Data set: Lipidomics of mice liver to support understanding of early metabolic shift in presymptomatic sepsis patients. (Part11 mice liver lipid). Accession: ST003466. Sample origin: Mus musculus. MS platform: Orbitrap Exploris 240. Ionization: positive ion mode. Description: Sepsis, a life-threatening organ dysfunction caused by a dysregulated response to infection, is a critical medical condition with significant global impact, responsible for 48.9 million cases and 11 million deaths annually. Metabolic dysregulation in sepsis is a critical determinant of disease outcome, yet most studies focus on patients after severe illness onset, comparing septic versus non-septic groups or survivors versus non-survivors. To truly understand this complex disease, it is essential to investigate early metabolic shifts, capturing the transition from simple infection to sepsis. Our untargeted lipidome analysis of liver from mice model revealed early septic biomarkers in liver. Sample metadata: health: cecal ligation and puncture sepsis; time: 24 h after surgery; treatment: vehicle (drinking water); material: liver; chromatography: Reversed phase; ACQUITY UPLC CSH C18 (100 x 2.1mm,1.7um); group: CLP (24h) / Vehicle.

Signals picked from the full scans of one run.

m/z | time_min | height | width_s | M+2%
776.232 | 7.64 | 4.3e6 | 8 | -
781.056 | 7.64 | 2.7e6 | 7 | -
741.192 | 7.64 | 2.1e6 | 8 | -
796.524 | 7.65 | 9.3e6 | 11 | -
1182.830 | 7.66 | 3.1e6 | 5 | -
848.543 | 7.69 | 2.2e6 | 5 | -
700.234 | 7.78 | 8.3e6 | 7 | 55
820.585 | 7.79 | 4.5e7 | 8 | 15
784.661 | 7.79 | 4.5e6 | 9 | -
822.540 | 7.81 | 6.8e6 | 11 | -
807.570 | 7.82 | 1.5e7 | 12 | -
784.585 | 7.83 | 7.6e8 | 9 | 14
834.600 | 7.83 | 1.2e7 | 9 | 18
1480.039 | 7.83 | 6.2e6 | 7 | 40
740.522 | 7.84 | 2.0e8 | 7 | 12
823.544 | 7.84 | 3.2e6 | 11 | -
806.567 | 7.85 | 2.9e7 | 12 | -
762.504 | 7.86 | 6.1e6 | 9 | -
720.553 | 7.88 | 3.0e6 | 9 | 12
792.590 | 7.94 | 4.4e6 | 12 | -
924.270 | 8.00 | 2.0e8 | 8 | 78
952.301 | 8.01 | 1.6e7 | 8 | 76
980.333 | 8.01 | 6.9e6 | 8 | 80
966.316 | 8.01 | 3.5e6 | 8 | 69
850.250 | 8.04 | 2.3e6 | 9 | -
830.567 | 8.07 | 3.9e6 | 12 | -
788.520 | 8.07 | 3.6e6 | 10 | -
766.538 | 8.08 | 6.8e7 | 9 | 13
808.585 | 8.08 | 5.2e7 | 13 | -
796.585 | 8.08 | 6.2e6 | 9 | 15
834.600 | 8.09 | 4.6e6 | 10 | -
753.613 | 8.11 | 4.6e7 | 9 | 12
775.595 | 8.11 | 2.9e6 | 10 | 13
752.607 | 8.12 | 3.0e6 | 9 | -
881.262 | 8.12 | 2.5e6 | 8 | -
818.606 | 8.13 | 4.6e6 | 8 | -
908.293 | 8.13 | 2.6e6 | 8 | 72
810.599 | 8.14 | 3.4e7 | 9 | 13
852.230 | 8.14 | 6.6e6 | 9 | 64
832.582 | 8.14 | 2.6e6 | 10 | -
835.604 | 8.14 | 2.3e6 | 10 | -
738.505 | 8.16 | 4.2e6 | 9 | -
880.261 | 8.16 | 2.9e6 | 9 | -
882.260 | 8.16 | 2.2e6 | 10 | -
716.522 | 8.17 | 8.8e7 | 8 | 11
746.570 | 8.17 | 1.1e7 | 9 | 13
1432.038 | 8.17 | 2.4e6 | 6 | 42
784.585 | 8.18 | 1.8e8 | 9 | 14
806.567 | 8.19 | 1.4e7 | 10 | -
766.575 | 8.19 | 8.8e6 | 8 | 11
822.541 | 8.19 | 2.9e6 | 9 | 25
748.528 | 8.23 | 7.2e6 | 9 | 13
778.538 | 8.40 | 3.6e6 | 9 | -
796.585 | 8.41 | 1.6e7 | 9 | 15
772.585 | 8.41 | 9.0e6 | 10 | 12
742.538 | 8.42 | 2.8e7 | 9 | 12
810.600 | 8.44 | 1.6e7 | 10 | 14
764.520 | 8.44 | 2.1e6 | 11 | -
768.590 | 8.62 | 4.0e6 | 11 | 13
766.538 | 8.66 | 5.0e6 | 12 | -
834.601 | 8.66 | 4.5e6 | 11 | -
772.585 | 8.77 | 2.5e7 | 13 | 13
794.606 | 8.81 | 4.4e6 | 15 | -
798.601 | 8.92 | 3.6e6 | 12 | -
810.601 | 8.94 | 2.0e7 | 9 | 16
724.527 | 8.94 | 1.1e7 | 9 | 13
872.556 | 8.96 | 1.0e7 | 11 | -
856.582 | 8.97 | 3.6e7 | 12 | 18
853.573 | 8.97 | 3.0e6 | 8 | -
845.590 | 8.97 | 2.6e6 | 8 | -
1262.388 | 8.97 | 2.2e6 | 8 | -
202.078 | 8.98 | 8.8e6 | 10 | -
1296.877 | 8.98 | 2.9e6 | 9 | -
857.083 | 8.98 | 2.5e6 | 10 | -
834.600 | 8.99 | 1.2e9 | 9 | 15
731.606 | 8.99 | 1.2e7 | 9 | 12
744.590 | 8.99 | 5.5e6 | 10 | 15
918.554 | 8.99 | 2.9e6 | 11 | 21
874.562 | 9.00 | 2.4e6 | 12 | -
754.538 | 9.03 | 7.2e6 | 9 | -
873.559 | 9.03 | 5.4e6 | 12 | -
750.543 | 9.05 | 3.3e6 | 11 | 15
756.550 | 9.08 | 4.8e6 | 9 | -
768.554 | 9.08 | 2.1e6 | 10 | -
734.569 | 9.09 | 8.2e7 | 9 | 11
860.616 | 9.09 | 1.4e7 | 9 | 17
810.601 | 9.32 | 7.1e6 | 11 | 18
202.078 | 9.39 | 6.9e6 | 10 | -
682.542 | 9.39 | 2.2e6 | 9 | 20
760.585 | 9.40 | 9.0e8 | 10 | 12
844.536 | 9.40 | 2.4e6 | 14 | 28
782.567 | 9.42 | 3.9e7 | 12 | 12
798.541 | 9.42 | 8.9e6 | 12 | -
783.068 | 9.42 | 3.2e6 | 8 | -
771.576 | 9.42 | 2.9e6 | 8 | -
779.559 | 9.42 | 2.7e6 | 10 | -
850.556 | 9.42 | 2.3e6 | 13 | -
730.539 | 9.43 | 2.3e6 | 10 | -
799.545 | 9.45 | 4.2e6 | 12 | -
798.600 | 9.45 | 2.5e6 | 10 | -
818.279 | 9.47 | 2.1e7 | 9 | 63
610.185 | 9.50 | 3.2e6 | 10 | 35
560.501 | 9.58 | 1.2e7 | 7 | 8
611.608 | 9.58 | 3.4e6 | 8 | 12
576.475 | 9.58 | 3.2e6 | 7 | 11
1098.012 | 9.59 | 3.1e6 | 6 | 37
520.509 | 9.60 | 1.4e7 | 10 | 7
538.519 | 9.62 | 2.1e7 | 10 | 9
1370.094 | 9.62 | 2.6e6 | 8 | 50
811.682 | 9.64 | 3.2e6 | 8 | -
849.560 | 9.66 | 4.4e6 | 13 | -
810.600 | 9.68 | 1.2e9 | 10 | 14
202.078 | 9.70 | 9.6e6 | 11 | -
848.556 | 9.70 | 7.8e6 | 14 | -
814.535 | 9.70 | 5.3e6 | 12 | -
203.086 | 9.70 | 2.1e6 | 10 | -
792.554 | 9.71 | 2.4e8 | 9 | 14
786.601 | 9.71 | 1.2e8 | 12 | 14
832.582 | 9.71 | 3.0e7 | 14 | -
810.500 | 9.71 | 8.3e6 | 10 | -
810.520 | 9.71 | 5.7e6 | 8 | -
836.616 | 9.79 | 5.0e7 | 10 | 14
894.186 | 9.79 | 7.0e6 | 9 | 74
808.583 | 9.79 | 3.6e6 | 15 | -
818.568 | 9.79 | 2.9e6 | 10 | -
834.219 | 9.80 | 3.3e6 | 9 | 67
858.599 | 9.80 | 2.7e6 | 7 | -
876.569 | 9.99 | 2.5e6 | 16 | -
824.556 | 10.03 | 1.1e7 | 16 | -
412.778 | 10.03 | 2.2e6 | 12 | -
808.582 | 10.04 | 4.4e7 | 15 | -
1190.389 | 10.04 | 4.6e6 | 10 | -
806.076 | 10.05 | 5.3e6 | 12 | -
768.555 | 10.05 | 5.3e6 | 10 | -
826.557 | 10.06 | 2.0e6 | 16 | -
786.600 | 10.07 | 2.0e9 | 10 | 13
202.078 | 10.07 | 1.1e7 | 11 | -
1190.889 | 10.07 | 5.6e6 | 10 | -
798.091 | 10.08 | 5.9e6 | 10 | -
798.596 | 10.08 | 2.6e6 | 12 | -
203.086 | 10.08 | 2.5e6 | 10 | -
809.585 | 10.09 | 2.2e7 | 15 | -
809.084 | 10.09 | 4.0e6 | 14 | -
870.551 | 10.09 | 3.4e6 | 16 | -
1201.378 | 10.09 | 3.3e6 | 9 | -
1224.875 | 10.09 | 3.0e6 | 13 | -
805.575 | 10.10 | 4.9e6 | 12 | -
1198.374 | 10.10 | 2.9e6 | 10 | -
797.592 | 10.11 | 6.4e6 | 11 | -
825.558 | 10.11 | 5.3e6 | 15 | -
718.538 | 10.11 | 5.2e6 | 14 | -
818.608 | 10.11 | 2.7e6 | 10 | -
1225.379 | 10.13 | 3.2e6 | 13 | -
812.616 | 10.17 | 3.0e7 | 12 | 14
774.253 | 10.37 | 5.4e6 | 10 | 60
862.251 | 10.38 | 2.2e6 | 9 | 72
718.575 | 10.39 | 2.1e6 | 10 | -
848.616 | 10.40 | 1.5e7 | 9 | 18
834.220 | 10.41 | 1.8e7 | 9 | 64
790.535 | 10.43 | 1.2e7 | 13 | 16
202.078 | 10.43 | 6.0e6 | 11 | -
806.507 | 10.43 | 3.5e6 | 12 | 22
774.601 | 10.43 | 3.0e6 | 11 | 20
787.528 | 10.43 | 2.2e6 | 10 | -
768.553 | 10.44 | 4.3e8 | 10 | 13
1027.321 | 10.44 | 5.0e6 | 13 | -
1057.352 | 10.44 | 3.6e6 | 11 | -
841.644 | 10.44 | 2.6e6 | 12 | 23
608.526 | 10.44 | 2.4e6 | 8 | -
998.289 | 10.45 | 1.1e8 | 10 | 89
1054.351 | 10.49 | 6.3e6 | 10 | 96
736.543 | 10.50 | 9.1e7 | 10 | 13
663.454 | 10.50 | 5.9e7 | 9 | 11
680.480 | 10.50 | 4.1e7 | 9 | 13
1026.319 | 10.50 | 5.4e6 | 13 | -
1028.320 | 10.50 | 4.7e6 | 13 | 40
764.575 | 10.50 | 3.8e6 | 10 | 16
744.553 | 10.50 | 2.7e6 | 12 | -
1398.989 | 10.50 | 2.2e6 | 8 | 47
722.527 | 10.52 | 1.3e7 | 11 | 13
706.497 | 10.52 | 3.6e6 | 9 | -
750.559 | 10.52 | 2.8e6 | 9 | 16
794.569 | 10.53 | 8.0e6 | 10 | -
708.511 | 10.54 | 3.4e7 | 9 | 13
685.436 | 10.55 | 6.1e6 | 9 | 12
701.410 | 10.56 | 4.3e6 | 9 | 18
634.541 | 10.85 | 5.2e6 | 9 | 11
662.572 | 10.85 | 2.6e6 | 9 | 14
720.590 | 10.85 | 2.0e6 | 11 | 11
639.496 | 10.87 | 6.7e6 | 9 | 10
655.470 | 10.87 | 5.9e6 | 9 | 14
744.554 | 10.88 | 3.9e7 | 11 | 12
836.616 | 10.88 | 7.8e6 | 10 | 17
774.601 | 10.88 | 5.9e6 | 11 | 14
812.616 | 10.89 | 5.2e7 | 11 | 15
766.536 | 10.89 | 2.8e6 | 11 | -
834.599 | 10.90 | 3.9e6 | 9 | -
776.559 | 10.98 | 2.3e6 | 11 | 15
746.606 | 11.05 | 2.6e6 | 18 | 13
824.617 | 11.20 | 2.5e6 | 13 | 15
